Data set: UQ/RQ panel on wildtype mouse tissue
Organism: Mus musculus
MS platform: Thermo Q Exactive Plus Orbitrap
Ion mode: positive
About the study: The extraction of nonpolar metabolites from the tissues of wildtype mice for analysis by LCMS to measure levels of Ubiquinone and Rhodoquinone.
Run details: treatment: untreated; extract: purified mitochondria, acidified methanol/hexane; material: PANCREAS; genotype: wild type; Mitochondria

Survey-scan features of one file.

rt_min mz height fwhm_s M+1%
9.74 618.293 5.2e4 3 91
9.74 934.952 5.0e4 1 -
9.74 914.463 4.8e4 2 -
9.74 814.032 4.8e4 1 -
9.74 815.032 4.0e4 2 -
9.74 606.251 3.8e4 4 -
9.74 886.001 3.7e4 4 -
9.74 915.959 3.3e4 2 -
9.74 903.988 2.6e4 1 -
9.74 720.183 2.3e4 1 -
9.75 939.447 6.1e4 1 -
9.75 617.797 3.6e4 2 -
9.75 918.462 6.2e4 2 -
9.75 842.017 5.9e4 2 -
9.75 934.524 4.4e4 1 -
9.75 740.532 3.2e4 1 -
9.76 740.521 3.1e4 3 -
9.76 867.006 6.0e4 2 -
9.76 927.487 4.5e4 3 -
9.76 814.032 2.7e4 3 -
9.76 933.487 6.4e4 2 -
9.76 706.395 3.7e4 8 -
9.76 832.590 5.9e4 2 -
9.76 900.518 4.5e4 2 -
9.76 964.536 4.1e4 1 -
9.76 795.565 3.6e4 3 -
9.76 993.375 3.4e4 2 -
9.77 848.491 7.3e4 3 -
9.77 666.361 6.1e4 8 -
9.77 928.588 5.6e4 12 -
9.77 826.539 4.2e4 2 -
9.77 835.514 3.8e4 1 -
9.77 703.548 3.5e4 10 -
9.77 638.368 2.7e4 5 -
9.77 878.484 5.8e4 1 -
9.77 831.560 4.8e4 1 -
9.77 779.572 2.7e4 6 -
9.77 819.586 2.6e4 2 -
9.77 905.590 7.6e4 1 -
9.77 749.598 5.3e4 5 -
9.77 827.518 5.1e4 2 -
9.77 636.345 5.0e4 6 -
9.77 832.049 3.5e4 3 -
9.77 826.552 4.0e4 3 -
9.77 891.981 2.7e4 2 -
9.78 718.565 7.1e4 11 -
9.78 908.499 5.4e4 1 -
9.78 919.501 4.1e4 2 -
9.78 851.523 4.0e4 1 -
9.78 849.505 3.9e4 1 -
9.78 818.046 3.7e4 3 -
9.78 843.021 2.4e4 2 -
9.78 983.473 2.3e4 1 -
9.78 815.692 8.2e4 3 -
9.78 832.579 6.2e4 1 -
9.78 924.485 3.2e4 4 -
9.78 829.034 2.8e4 2 -
9.78 787.465 2.7e4 4 -
9.78 890.009 2.6e4 4 -
9.78 732.559 6.0e4 4 -
9.78 935.475 5.8e4 2 76
9.78 828.024 2.7e4 2 -
9.78 667.364 2.6e4 3 -
9.78 993.409 2.5e4 1 -
9.78 750.548 3.6e4 3 -
9.79 776.575 7.3e4 4 -
9.79 869.462 5.1e4 2 -
9.79 934.543 4.0e4 3 -
9.79 921.522 3.0e4 1 91
9.79 963.545 2.6e4 1 -
9.79 831.540 2.5e4 3 -
9.79 725.519 2.3e4 9 -
9.79 866.478 6.8e4 1 71
9.79 929.443 6.3e4 3 -
9.79 953.454 3.1e4 4 -
9.79 829.532 2.7e4 1 -
9.79 704.555 2.7e4 15 -
9.79 952.452 2.5e4 1 -
9.79 626.329 2.4e4 4 -
9.79 974.440 6.7e4 2 -
9.79 817.656 4.4e4 7 -
9.79 719.567 3.5e4 3 -
9.79 875.730 3.3e4 8 -
9.79 977.433 3.1e4 1 -
9.79 773.639 2.8e4 2 -
9.79 834.516 6.3e4 1 -
9.79 721.594 5.7e4 10 -
9.79 900.534 4.4e4 3 -
9.79 857.498 3.6e4 3 -
9.79 765.628 3.6e4 2 -
9.79 954.459 3.5e4 2 -
9.79 723.510 3.4e4 7 -
9.80 863.518 7.7e4 1 -
9.80 772.605 6.2e4 2 -
9.80 903.559 4.8e4 2 -
9.80 980.490 3.7e4 2 -
9.80 815.545 3.3e4 3 -
9.80 826.682 2.9e4 3 -
9.80 989.431 3.8e4 3 -
9.80 947.422 6.4e4 5 -
9.80 946.435 4.5e4 4 -
9.80 907.476 4.0e4 5 -
9.80 793.680 3.4e4 2 -
9.80 954.480 3.2e4 1 -
9.80 822.546 3.0e4 4 -
9.81 967.514 7.8e4 5 -
9.81 892.645 7.3e4 14 35
9.81 951.443 3.8e4 3 -
9.81 952.469 3.4e4 3 -
9.81 837.878 3.3e4 3 -
9.81 919.394 3.2e4 2 -
9.81 837.283 2.9e4 2 -
9.81 873.479 2.5e4 1 -
9.81 937.462 4.4e4 8 -
9.81 976.446 4.2e4 7 -
9.81 955.467 2.7e4 3 -
9.81 776.560 6.2e4 1 -
9.81 732.571 5.0e4 3 -
9.81 802.652 4.6e4 11 -
9.81 908.485 3.3e4 3 -
9.81 816.690 7.7e4 2 -
9.81 975.430 7.6e4 7 -
9.81 837.422 7.2e4 11 -
9.81 998.516 5.7e4 4 -
9.81 885.445 5.6e4 1 -
9.81 889.451 4.9e4 2 -
9.81 935.460 4.7e4 4 -
9.81 864.622 3.2e4 1 -
9.81 978.454 3.1e4 4 79
9.81 948.570 2.8e4 1 -
9.81 648.630 2.4e4 5 -
9.82 792.672 7.2e4 13 -
9.82 623.506 7.0e4 13 49
9.82 938.456 6.9e4 8 -
9.82 933.493 4.6e4 1 -
9.82 616.186 4.1e4 3 36
9.82 864.501 4.0e4 2 -
9.82 729.568 3.6e4 3 -
9.82 820.580 3.2e4 1 -
9.82 840.029 3.2e4 3 -
9.82 918.436 2.9e4 2 -
9.82 956.497 2.6e4 2 -
9.82 866.626 2.6e4 1 -
9.82 821.557 2.4e4 2 -
9.82 936.469 5.1e4 2 -
9.82 837.292 4.3e4 6 -
9.82 982.503 4.0e4 3 63
9.82 989.447 3.2e4 5 -
9.82 800.651 2.8e4 3 -
9.82 873.486 2.6e4 4 -
9.82 851.483 5.5e4 5 -
9.82 900.546 4.6e4 15 -
9.82 992.509 3.5e4 3 -
9.83 988.471 4.4e4 6 -
9.83 846.482 4.3e4 1 -
9.83 946.564 4.0e4 2 -
9.83 607.557 3.9e4 13 -
9.83 803.640 2.4e4 6 -
9.83 990.466 5.0e4 5 -
9.83 954.468 3.2e4 3 -
9.83 765.508 7.7e4 8 -
9.83 624.201 5.0e4 8 -
9.83 948.429 4.8e4 6 -
9.83 936.480 4.2e4 1 -
9.83 950.410 3.2e4 2 -
9.84 866.475 5.0e4 11 -
9.84 992.487 2.5e4 2 -
9.84 980.477 2.4e4 3 -
9.84 886.552 7.1e4 2 -
9.84 912.451 7.0e4 6 -
9.84 872.451 4.4e4 5 -
9.84 826.695 3.7e4 12 -
9.84 803.429 5.8e4 10 -
9.84 656.566 5.1e4 14 37
9.84 800.669 3.7e4 2 -
9.84 982.508 3.4e4 6 -
9.84 917.476 5.8e4 1 -
9.84 793.701 4.3e4 13 -
9.84 933.530 4.1e4 2 -
9.84 835.534 4.0e4 3 -
9.84 824.468 3.6e4 6 -
9.85 893.649 2.9e4 11 -
9.85 816.573 7.0e4 14 -
9.85 979.479 2.9e4 3 -
9.85 826.532 2.5e4 1 -
9.85 866.629 2.8e4 6 -
9.85 844.460 8.4e4 13 -
9.85 907.632 3.0e4 4 -
9.85 918.482 3.0e4 1 -
9.86 903.593 5.9e4 11 -
9.86 772.626 5.3e4 5 -
9.86 936.468 4.4e4 2 -
9.86 817.552 3.4e4 1 -
9.86 631.548 3.0e4 12 -
9.86 801.672 2.7e4 15 -
9.86 776.566 5.5e4 1 -
9.86 749.531 3.2e4 2 -
9.86 824.444 3.6e4 2 -
9.86 832.574 3.4e4 2 43
9.86 960.574 3.2e4 4 -
